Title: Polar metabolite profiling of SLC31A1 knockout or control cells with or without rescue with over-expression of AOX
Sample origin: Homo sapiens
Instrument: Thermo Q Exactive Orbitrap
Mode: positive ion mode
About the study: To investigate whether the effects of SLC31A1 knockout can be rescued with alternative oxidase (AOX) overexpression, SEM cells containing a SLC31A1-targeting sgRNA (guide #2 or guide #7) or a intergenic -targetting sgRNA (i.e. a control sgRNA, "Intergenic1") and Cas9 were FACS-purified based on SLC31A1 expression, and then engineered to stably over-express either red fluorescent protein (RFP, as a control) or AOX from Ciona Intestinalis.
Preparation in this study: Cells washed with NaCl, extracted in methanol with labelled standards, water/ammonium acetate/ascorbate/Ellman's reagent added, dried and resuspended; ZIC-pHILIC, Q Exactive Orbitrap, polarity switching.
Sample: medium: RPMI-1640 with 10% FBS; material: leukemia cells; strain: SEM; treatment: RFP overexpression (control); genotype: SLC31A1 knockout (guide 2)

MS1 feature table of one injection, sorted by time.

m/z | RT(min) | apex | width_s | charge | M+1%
447.073 | 8.94 | 7.3e4 | 28 | - | -
171.055 | 8.94 | 7.1e4 | 10 | - | -
155.034 | 8.94 | 6.8e4 | 7 | - | -
141.066 | 8.94 | 5.6e4 | 15 | - | -
131.047 | 8.96 | 3.5e5 | 13 | - | -
428.138 | 8.96 | 2.7e5 | 39 | - | -
339.069 | 8.96 | 2.7e5 | 44 | - | -
408.112 | 8.96 | 1.4e5 | 40 | - | -
333.069 | 8.96 | 1.3e5 | 22 | - | -
409.096 | 8.96 | 1.1e5 | 30 | - | -
144.138 | 8.96 | 1.1e5 | 52 | - | -
449.068 | 8.96 | 9.0e4 | 27 | - | -
143.081 | 8.96 | 7.9e4 | 10 | - | -
375.051 | 8.96 | 7.7e4 | 21 | - | -
456.060 | 8.96 | 7.4e4 | 31 | - | -
399.011 | 8.99 | 3.7e5 | 33 | - | -
347.058 | 8.99 | 3.3e5 | 34 | - | -
848.125 | 8.99 | 2.2e5 | 12 | - | -
102.128 | 8.99 | 1.9e5 | 12 | - | -
327.070 | 8.99 | 1.9e5 | 22 | - | -
351.056 | 8.99 | 1.4e5 | 18 | - | -
410.072 | 8.99 | 1.3e5 | 28 | - | -
693.129 | 8.99 | 1.3e5 | 34 | - | -
460.053 | 8.99 | 1.1e5 | 37 | - | -
73.789 | 8.99 | 7.6e4 | 12 | - | -
83.270 | 8.99 | 5.3e4 | 19 | - | -
73.790 | 9.01 | 2.4e5 | 12 | - | -
200.068 | 9.01 | 1.1e5 | 13 | - | -
184.060 | 9.01 | 9.5e4 | 25 | - | -
216.063 | 9.01 | 8.2e4 | 10 | - | -
155.081 | 9.01 | 8.0e4 | 22 | - | -
153.066 | 9.01 | 6.7e4 | 27 | - | -
158.154 | 9.03 | 3.5e5 | 84 | - | -
130.090 | 9.03 | 3.1e5 | 10 | - | -
416.067 | 9.03 | 2.9e5 | 28 | 1 | 39
414.123 | 9.03 | 1.4e5 | 42 | - | -
789.123 | 9.03 | 1.2e5 | 7 | - | -
320.060 | 9.03 | 1.2e5 | 33 | - | -
507.125 | 9.03 | 7.6e4 | 12 | - | -
381.101 | 9.03 | 7.2e4 | 6 | - | -
259.092 | 9.03 | 7.1e4 | 16 | - | -
381.112 | 9.03 | 6.4e4 | 10 | - | -
452.103 | 9.03 | 6.2e4 | 24 | - | -
403.063 | 9.03 | 5.3e4 | 12 | - | -
157.061 | 9.06 | 3.6e5 | 12 | - | -
258.080 | 9.06 | 2.6e5 | 21 | - | -
433.107 | 9.06 | 1.9e5 | 34 | - | -
111.055 | 9.06 | 1.9e5 | 169 | - | -
309.092 | 9.06 | 1.2e5 | 9 | - | -
231.061 | 9.06 | 1.1e5 | 10 | - | -
132.102 | 9.06 | 9.2e4 | 33 | - | -
213.160 | 9.06 | 9.0e4 | 37 | - | -
173.092 | 9.06 | 7.6e4 | 25 | - | -
178.123 | 9.06 | 7.6e4 | 12 | - | -
617.108 | 9.06 | 7.5e4 | 12 | - | -
134.058 | 9.08 | 3.5e5 | 12 | - | -
250.111 | 9.08 | 2.8e5 | 42 | - | -
543.167 | 9.08 | 2.5e5 | 13 | 1 | 30
281.061 | 9.08 | 2.0e5 | 25 | - | -
301.113 | 9.08 | 1.6e5 | 10 | - | -
321.079 | 9.08 | 1.5e5 | 36 | - | -
457.129 | 9.08 | 1.4e5 | 9 | - | -
686.091 | 9.08 | 1.3e5 | 10 | - | -
190.119 | 9.08 | 1.2e5 | 13 | - | -
219.047 | 9.08 | 8.4e4 | 10 | - | -
231.050 | 9.08 | 8.3e4 | 12 | - | -
406.096 | 9.08 | 6.5e4 | 12 | - | -
234.097 | 9.08 | 5.7e4 | 9 | - | -
245.076 | 9.11 | 3.4e5 | 15 | - | -
492.114 | 9.11 | 2.3e5 | 10 | - | -
200.055 | 9.11 | 1.5e5 | 27 | - | -
271.043 | 9.11 | 1.3e5 | 19 | - | -
254.087 | 9.11 | 1.3e5 | 12 | - | -
225.039 | 9.11 | 1.2e5 | 25 | - | -
330.064 | 9.11 | 1.0e5 | 22 | - | -
382.133 | 9.11 | 8.6e4 | 13 | - | -
354.102 | 9.11 | 7.7e4 | 22 | - | -
70.029 | 9.11 | 7.6e4 | 9 | - | -
513.155 | 9.11 | 7.4e4 | 6 | - | -
451.106 | 9.11 | 7.4e4 | 18 | - | -
269.106 | 9.11 | 6.6e4 | 18 | - | -
164.091 | 9.11 | 6.5e4 | 7 | - | -
252.071 | 9.11 | 5.9e4 | 10 | - | -
272.172 | 9.11 | 5.8e4 | 27 | - | -
303.081 | 9.13 | 2.1e5 | 16 | - | -
323.144 | 9.13 | 9.0e4 | 10 | - | -
143.154 | 9.13 | 8.5e4 | 45 | - | -
244.165 | 9.13 | 8.4e4 | 24 | - | -
317.077 | 9.13 | 6.5e4 | 9 | - | -
238.092 | 9.16 | 3.5e5 | 21 | - | -
105.110 | 9.16 | 2.4e5 | 24 | - | -
569.144 | 9.16 | 1.9e5 | 15 | - | -
188.055 | 9.16 | 1.6e5 | 16 | - | -
329.047 | 9.16 | 1.5e5 | 12 | - | -
431.078 | 9.16 | 1.3e5 | 66 | - | -
127.039 | 9.16 | 1.3e5 | 22 | - | -
346.062 | 9.16 | 1.2e5 | 21 | - | -
96.044 | 9.16 | 9.7e4 | 121 | - | -
212.053 | 9.16 | 9.3e4 | 7 | - | -
412.088 | 9.16 | 8.7e4 | 10 | - | -
